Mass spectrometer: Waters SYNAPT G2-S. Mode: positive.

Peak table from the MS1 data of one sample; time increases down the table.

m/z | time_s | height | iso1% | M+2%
591.5244 | 807 | 5.6e2 | - | -
975.8089 | 807 | 5.5e2 | - | -
227.1992 | 807 | 5.1e2 | - | -
936.7310 | 807 | 4.8e2 | - | -
865.6221 | 807 | 4.7e2 | - | -
979.7193 | 807 | 4.0e2 | - | -
965.7448 | 807 | 3.6e2 | - | -
162.1008 | 807 | 3.3e2 | - | -
903.6839 | 809 | 7.3e2 | 65 | -
925.6860 | 809 | 7.1e2 | - | -
967.6929 | 809 | 6.9e2 | - | -
892.6858 | 809 | 5.6e2 | - | -
942.7471 | 809 | 5.4e2 | 86 | -
913.7572 | 809 | 5.4e2 | - | -
966.7771 | 809 | 5.3e2 | - | -
940.7759 | 809 | 5.3e2 | - | -
114.1015 | 809 | 4.5e2 | - | -
868.7269 | 809 | 4.4e2 | - | -
173.0801 | 809 | 3.4e2 | - | -
538.4862 | 811 | 7.4e2 | - | -
128.1421 | 811 | 7.0e2 | - | -
941.6788 | 811 | 6.7e2 | - | -
961.7220 | 811 | 6.7e2 | - | -
899.7385 | 811 | 6.3e2 | - | -
885.6794 | 811 | 6.2e2 | - | -
873.8428 | 811 | 6.1e2 | - | -
919.6601 | 811 | 5.9e2 | - | -
152.1172 | 811 | 5.7e2 | - | -
629.5444 | 811 | 5.1e2 | - | -
872.8410 | 811 | 4.6e2 | - | -
623.4976 | 811 | 4.3e2 | - | -
999.6866 | 811 | 3.4e2 | - | -
839.6080 | 815 | 6.0e2 | - | -
962.7021 | 815 | 5.4e2 | - | -
189.1120 | 815 | 4.8e2 | - | -
967.7668 | 815 | 4.3e2 | - | -
813.5920 | 815 | 4.3e2 | - | -
940.7252 | 817 | 6.8e2 | - | -
825.6844 | 817 | 6.1e2 | - | -
886.7125 | 817 | 5.9e2 | - | -
441.2935 | 817 | 5.8e2 | - | -
111.0786 | 817 | 5.1e2 | - | -
123.0903 | 817 | 3.2e2 | - | -
927.7443 | 819 | 6.3e2 | - | -
140.1170 | 819 | 5.7e2 | - | -
841.7128 | 819 | 5.1e2 | - | -
489.2054 | 819 | 4.9e2 | - | -
170.0944 | 819 | 2.8e2 | - | -
251.8598 | 823 | 7.1e2 | - | -
145.9796 | 823 | 6.2e2 | - | -
984.7026 | 823 | 5.4e2 | - | -
125.9632 | 823 | 4.3e2 | - | -
156.8881 | 827 | 6.1e2 | - | -
109.9680 | 827 | 3.9e2 | - | -
214.9119 | 829 | 6.3e2 | - | -
163.9890 | 831 | 6.7e2 | - | -
105.9530 | 831 | 6.0e2 | - | -
81.9368 | 831 | 5.5e2 | - | -
113.9394 | 831 | 3.0e2 | - | -
208.9105 | 831 | 2.8e2 | - | -
261.1276 | 831 | 2.0e2 | - | -
146.9790 | 832 | 4.6e2 | - | -
250.8552 | 832 | 4.2e2 | - | -
376.8161 | 832 | 2.6e2 | - | -
149.9872 | 832 | 2.0e2 | - | -
159.9673 | 832 | 1.8e2 | - | -
249.0470 | 832 | 1.3e2 | - | -
104.9573 | 833 | 6.5e2 | - | -
254.8897 | 833 | 6.1e2 | - | -
154.9886 | 833 | 4.2e2 | - | -
138.9887 | 833 | 4.1e2 | - | -
120.9676 | 833 | 3.1e2 | - | -
320.7894 | 833 | 2.4e2 | - | -
221.8910 | 833 | 2.3e2 | - | -
186.8987 | 835 | 7.5e2 | - | -
287.8863 | 835 | 7.0e2 | - | -
114.9601 | 835 | 6.7e2 | - | -
70.9411 | 835 | 6.7e2 | - | -
302.8170 | 835 | 4.7e2 | - | -
156.0408 | 835 | 4.6e2 | - | -
365.7850 | 835 | 3.8e2 | - | -
225.8873 | 835 | 3.6e2 | - | -
262.8764 | 835 | 3.5e2 | - | -
216.8686 | 835 | 3.1e2 | - | -
301.0734 | 835 | 2.8e2 | - | -
316.7919 | 835 | 2.8e2 | - | -
136.4610 | 835 | 2.7e2 | - | -
273.1645 | 835 | 2.0e2 | - | -
182.9834 | 835 | 1.6e2 | - | -
412.7591 | 836 | 6.2e2 | - | -
201.8625 | 836 | 6.2e2 | - | -
480.7123 | 836 | 6.1e2 | - | -
258.8605 | 836 | 4.9e2 | - | -
410.7855 | 836 | 3.4e2 | - | -
213.8626 | 836 | 3.2e2 | - | -
165.4063 | 836 | 3.1e2 | - | -
123.9645 | 836 | 3.1e2 | - | -
138.9576 | 836 | 3.1e2 | - | -
407.7896 | 836 | 3.0e2 | - | -
199.8913 | 836 | 3.0e2 | - | -
335.7913 | 836 | 2.8e2 | - | -
102.4548 | 836 | 2.7e2 | - | -
185.9199 | 836 | 2.4e2 | - | -
298.8232 | 836 | 2.3e2 | - | -
194.1144 | 836 | 2.2e2 | - | -
85.9448 | 836 | 2.0e2 | - | -
452.7217 | 836 | 1.9e2 | - | -
247.8905 | 837 | 7.2e2 | - | -
230.8653 | 837 | 6.4e2 | - | -
361.7908 | 837 | 5.0e2 | - | -
435.7132 | 837 | 4.7e2 | - | -
223.8704 | 837 | 4.5e2 | - | -
171.8725 | 837 | 4.4e2 | - | -
597.6396 | 837 | 4.1e2 | - | -
184.8596 | 837 | 3.4e2 | - | -
270.8851 | 837 | 3.1e2 | - | -
93.4498 | 837 | 2.8e2 | - | -
216.8590 | 837 | 2.7e2 | - | -
206.9137 | 837 | 2.5e2 | - | -
362.7922 | 837 | 2.4e2 | - | -
101.9391 | 837 | 2.2e2 | - | -
291.8602 | 837 | 2.1e2 | - | -
68.9929 | 837 | 1.7e2 | - | -
186.9540 | 840 | 6.9e2 | - | -
185.8912 | 840 | 6.6e2 | - | -
214.8932 | 840 | 6.1e2 | - | -
277.8580 | 840 | 4.8e2 | - | -
138.9619 | 840 | 4.7e2 | - | -
451.7101 | 840 | 4.1e2 | - | -
380.7918 | 840 | 4.0e2 | - | -
332.7876 | 840 | 3.8e2 | - | -
238.8287 | 840 | 3.7e2 | - | -
265.8623 | 840 | 3.7e2 | - | -
276.8941 | 840 | 3.7e2 | - | -
154.9653 | 840 | 3.3e2 | - | -
273.8880 | 840 | 3.3e2 | - | -
410.7637 | 840 | 3.2e2 | - | -
257.8863 | 840 | 3.2e2 | - | -
277.8813 | 840 | 3.2e2 | - | -
220.8633 | 840 | 3.0e2 | - | -
168.8887 | 840 | 2.9e2 | - | -
364.7844 | 840 | 2.9e2 | - | -
353.7576 | 840 | 2.4e2 | - | -
409.7579 | 840 | 2.4e2 | - | -
379.7801 | 841 | 6.4e2 | - | -
451.7848 | 841 | 6.4e2 | - | -
406.7884 | 841 | 5.4e2 | - | -
90.9026 | 841 | 5.0e2 | - | -
398.7562 | 841 | 4.9e2 | - | -
232.8643 | 841 | 4.5e2 | - | -
219.8588 | 841 | 4.0e2 | - | -
413.2609 | 841 | 3.7e2 | - | -
202.8927 | 841 | 3.4e2 | - | -
276.8891 | 841 | 3.4e2 | - | -
380.7860 | 841 | 2.9e2 | - | -
425.7705 | 841 | 2.1e2 | - | -
255.8314 | 842 | 5.9e2 | - | -
114.9551 | 842 | 4.9e2 | - | -
229.8803 | 842 | 4.6e2 | - | -
174.8754 | 842 | 4.2e2 | - | -
513.8114 | 842 | 3.9e2 | - | -
170.8654 | 842 | 3.8e2 | - | -
336.8609 | 842 | 3.6e2 | - | -
135.9910 | 842 | 3.4e2 | - | -
351.7856 | 842 | 3.3e2 | - | -
128.9499 | 842 | 3.2e2 | - | -
263.8716 | 842 | 2.8e2 | - | -
251.8381 | 842 | 2.7e2 | - | -
435.7334 | 842 | 2.5e2 | - | -
156.9658 | 842 | 2.3e2 | - | -
382.7869 | 842 | 2.3e2 | - | -
280.8633 | 842 | 2.3e2 | - | -
294.8566 | 842 | 2.2e2 | - | -
92.8995 | 842 | 1.4e2 | - | -
320.8715 | 843 | 7.3e2 | - | -
189.8630 | 843 | 7.0e2 | 22 | -
279.8442 | 843 | 6.9e2 | - | -
160.9473 | 843 | 6.1e2 | - | -
124.9548 | 843 | 4.7e2 | - | -
97.9598 | 843 | 4.5e2 | - | -
327.8088 | 843 | 3.8e2 | - | -
171.4179 | 843 | 3.5e2 | - | -
301.8853 | 843 | 3.3e2 | - | -
467.8032 | 843 | 3.2e2 | - | -
142.9745 | 843 | 3.0e2 | - | -
348.7819 | 843 | 2.7e2 | - | -
369.7535 | 843 | 2.5e2 | - | -
232.9274 | 843 | 1.7e2 | - | -
199.1788 | 843 | 1.7e2 | - | -
336.7840 | 843 | 1.4e2 | - | -
239.8869 | 844 | 7.5e2 | - | -
434.7079 | 844 | 7.3e2 | - | -
211.8912 | 844 | 7.1e2 | - | -
370.8305 | 844 | 6.3e2 | - | -
197.8915 | 844 | 6.2e2 | - | -
219.8956 | 844 | 6.1e2 | - | -
479.7035 | 844 | 5.4e2 | - | -
229.8570 | 844 | 4.8e2 | - | -
346.7828 | 844 | 4.1e2 | - | -
253.9035 | 844 | 4.1e2 | - | -
463.7120 | 844 | 3.6e2 | - | -
175.9316 | 844 | 3.4e2 | - | -
301.8090 | 844 | 3.3e2 | - | -
331.8124 | 844 | 3.2e2 | - | -
152.9730 | 844 | 3.2e2 | - | -
185.8815 | 844 | 3.0e2 | - | -
237.8624 | 844 | 2.9e2 | - | -
231.8976 | 844 | 2.6e2 | - | -
466.6789 | 844 | 2.2e2 | - | -
187.9055 | 844 | 1.8e2 | - | -
330.8099 | 846 | 6.9e2 | - | -
110.9595 | 846 | 6.9e2 | - | -
87.9438 | 846 | 5.4e2 | - | -
156.8652 | 846 | 2.8e2 | - | -
115.9382 | 846 | 2.7e2 | - | -
192.8897 | 846 | 2.6e2 | - | -
90.9397 | 846 | 2.4e2 | - | -
400.7512 | 846 | 2.3e2 | - | -
414.7359 | 846 | 2.1e2 | - | -
291.8586 | 847 | 5.3e2 | - | -
295.8493 | 847 | 4.6e2 | - | -
260.8593 | 847 | 4.2e2 | - | -
252.8252 | 847 | 3.8e2 | - | -
126.9702 | 847 | 3.8e2 | - | -
132.9284 | 847 | 2.5e2 | - | -
259.8674 | 847 | 2.4e2 | - | -
382.7820 | 847 | 2.2e2 | - | -
313.8015 | 847 | 1.9e2 | - | -
114.9692 | 848 | 6.0e2 | - | -
273.8537 | 848 | 4.4e2 | - | -
315.7867 | 848 | 2.7e2 | - | -
116.9259 | 848 | 2.5e2 | - | -
289.7855 | 848 | 1.8e2 | - | -
171.9912 | 848 | 1.8e2 | - | -
228.8671 | 848 | 1.4e2 | - | -
449.7876 | 848 | 1.3e2 | - | -
102.0119 | 849 | 4.0e2 | - | -
398.7527 | 849 | 3.4e2 | - | -
362.7789 | 849 | 3.1e2 | - | -
172.9546 | 849 | 3.0e2 | - | -
107.9044 | 849 | 2.3e2 | - | -
273.8900 | 849 | 2.3e2 | - | -
173.0758 | 849 | 2.2e2 | - | -
209.8701 | 849 | 2.1e2 | - | -
219.9262 | 849 | 2.0e2 | - | -
128.9699 | 850 | 5.0e2 | - | -
295.8350 | 850 | 4.6e2 | - | -
116.9750 | 850 | 2.4e2 | - | -
201.9550 | 850 | 1.8e2 | - | -
240.8848 | 851 | 3.7e2 | - | -
257.8895 | 851 | 3.3e2 | - | -
235.8678 | 851 | 3.1e2 | - | -
395.7562 | 851 | 2.2e2 | - | -
393.8125 | 851 | 1.6e2 | - | -
308.8601 | 851 | 1.2e2 | - | -
291.8643 | 853 | 4.4e2 | - | -
188.9355 | 853 | 4.0e2 | - | -
114.9612 | 853 | 3.9e2 | - | -
276.8863 | 853 | 3.1e2 | - | -
148.9321 | 853 | 2.7e2 | - | -
451.7872 | 853 | 2.6e2 | - | -
215.8830 | 853 | 2.3e2 | - | -
192.9277 | 853 | 2.1e2 | - | -
325.8196 | 853 | 1.9e2 | - | -
171.8737 | 853 | 1.7e2 | - | -
250.8336 | 853 | 1.3e2 | - | -
171.1478 | 854 | 3.2e2 | - | -
253.9067 | 854 | 2.7e2 | - | -
173.9287 | 854 | 2.7e2 | - | -
309.9349 | 854 | 1.9e2 | - | -
257.8854 | 854 | 1.8e2 | - | -
396.7899 | 854 | 1.7e2 | - | -
279.8605 | 855 | 4.9e2 | - | -
348.8837 | 855 | 4.5e2 | - | -
173.3951 | 855 | 1.8e2 | - | -
348.7822 | 855 | 1.6e2 | - | -
159.9628 | 856 | 3.0e2 | - | -
197.9098 | 856 | 3.0e2 | - | -
177.8995 | 856 | 2.3e2 | - | -
429.2364 | 856 | 2.0e2 | - | -
214.9152 | 856 | 1.9e2 | - | -
157.8967 | 856 | 1.7e2 | - | -
142.9645 | 857 | 2.5e2 | - | -
323.8275 | 857 | 1.9e2 | - | -
425.7564 | 857 | 1.9e2 | - | -
346.7880 | 857 | 1.8e2 | - | -
143.9571 | 857 | 1.5e2 | - | -
390.8173 | 858 | 1.7e2 | - | -
105.9533 | 858 | 1.5e2 | - | -
368.8327 | 859 | 1.6e2 | - | -
169.9137 | 859 | 1.5e2 | - | -
221.8911 | 859 | 1.3e2 | - | -
263.8722 | 859 | 1.1e2 | - | -
97.9610 | 861 | 2.8e2 | - | -
193.9187 | 861 | 2.5e2 | - | -
140.0668 | 861 | 2.5e2 | - | -
237.3674 | 861 | 2.4e2 | - | -
439.7562 | 861 | 1.8e2 | - | -
116.9749 | 861 | 1.7e2 | - | -
408.8483 | 861 | 1.4e2 | - | -
335.8523 | 861 | 1.2e2 | - | -
162.9371 | 861 | 1.1e2 | - | -
216.8606 | 862 | 2.1e2 | - | -
325.8267 | 862 | 2.0e2 | - | -
187.4049 | 862 | 1.8e2 | - | -
154.9655 | 862 | 1.3e2 | - | -
145.9528 | 862 | 1.1e2 | - | -
197.9064 | 863 | 2.0e2 | - | -
407.7862 | 863 | 1.7e2 | - | -
230.8649 | 863 | 1.7e2 | - | -
248.9280 | 863 | 1.6e2 | - | -
270.8865 | 863 | 1.1e2 | - | -
191.9312 | 865 | 7.1e2 | - | -
192.9298 | 865 | 3.1e2 | - | -
245.8529 | 865 | 2.7e2 | - | -
177.1252 | 865 | 2.2e2 | - | -
223.8690 | 865 | 2.2e2 | - | -
209.9439 | 865 | 1.2e2 | - | -
150.9129 | 866 | 4.6e2 | - | -
454.7836 | 866 | 1.8e2 | - | -
173.0770 | 866 | 1.3e2 | - | -
245.8907 | 867 | 2.4e2 | - | -
219.8975 | 867 | 2.3e2 | - | -
98.9699 | 867 | 2.3e2 | - | -
213.9200 | 867 | 2.0e2 | - | -
171.9904 | 867 | 1.7e2 | - | -
262.8675 | 867 | 9.6e1 | - | -
292.8615 | 869 | 1.6e2 | - | -
279.8638 | 870 | 4.4e2 | - | -
327.8111 | 870 | 1.7e2 | - | -
197.8995 | 870 | 1.4e2 | - | -
101.9638 | 870 | 1.2e2 | - | -
172.9215 | 870 | 1.1e2 | - | -
218.8574 | 871 | 3.2e2 | - | -
230.8927 | 871 | 2.1e2 | - | -
157.8960 | 871 | 2.0e2 | - | -
363.7892 | 871 | 1.9e2 | - | -
294.8341 | 871 | 1.7e2 | - | -
92.9658 | 871 | 1.3e2 | - | -
479.6993 | 871 | 8.5e1 | - | -
156.0405 | 872 | 3.9e2 | - | -
367.8230 | 872 | 2.5e2 | - | -
408.7877 | 872 | 2.4e2 | - | -
191.9178 | 872 | 1.7e2 | - | -
165.9810 | 872 | 1.2e2 | - | -
242.8798 | 873 | 4.2e2 | - | -
110.9599 | 873 | 3.6e2 | - | -
186.9560 | 873 | 2.5e2 | - | -
273.8865 | 873 | 2.5e2 | - | -
270.8833 | 873 | 2.2e2 | - | -
256.8887 | 873 | 2.0e2 | - | -
308.8648 | 873 | 1.5e2 | - | -
165.9204 | 873 | 1.3e2 | - | -
460.8098 | 873 | 8.0e1 | - | -
189.8641 | 874 | 3.2e2 | - | -
331.8804 | 874 | 1.9e2 | - | -
197.9136 | 874 | 1.8e2 | - | -
179.9879 | 874 | 1.8e2 | - | -
137.9446 | 874 | 1.6e2 | - | -
171.8527 | 874 | 1.4e2 | - | -
138.9869 | 874 | 1.3e2 | - | -
175.9173 | 874 | 1.2e2 | - | -
245.8508 | 875 | 2.0e2 | - | -
225.9094 | 875 | 2.0e2 | - | -
214.8852 | 875 | 1.6e2 | - | -
201.9518 | 875 | 1.3e2 | - | -
281.8434 | 877 | 2.2e2 | - | -
312.8038 | 877 | 1.8e2 | - | -
291.8614 | 878 | 3.7e2 | - | -
138.9624 | 878 | 3.2e2 | - | -
209.9334 | 879 | 2.6e2 | - | -
187.4040 | 879 | 2.3e2 | - | -
323.8285 | 879 | 1.8e2 | - | -
214.9159 | 879 | 9.7e1 | - | -
166.9573 | 880 | 1.9e2 | - | -
334.7848 | 880 | 1.3e2 | - | -
295.8339 | 881 | 3.6e2 | - | -
396.7875 | 881 | 2.5e2 | - | -
212.8899 | 881 | 2.2e2 | - | -
313.8132 | 881 | 1.8e2 | - | -
216.8601 | 881 | 1.6e2 | - | -
169.9047 | 882 | 5.0e2 | - | -
250.8987 | 883 | 3.5e2 | - | -
210.9310 | 883 | 1.9e2 | - | -
302.8152 | 883 | 1.4e2 | - | -
291.8556 | 883 | 1.4e2 | - | -
288.8605 | 883 | 1.2e2 | - | -
253.8476 | 883 | 1.2e2 | - | -
350.8222 | 884 | 2.1e2 | - | -
178.9073 | 884 | 1.7e2 | - | -
174.1261 | 884 | 1.6e2 | - | -
293.8546 | 884 | 1.5e2 | - | -
245.8779 | 884 | 1.2e2 | - | -
215.8839 | 884 | 1.2e2 | - | -
269.9074 | 885 | 2.0e2 | - | -
232.8633 | 885 | 1.7e2 | - | -
255.8751 | 885 | 1.2e2 | - | -
347.8134 | 885 | 1.1e2 | - | -
270.9065 | 885 | 1.1e2 | - | -
157.8962 | 887 | 1.7e2 | - | -
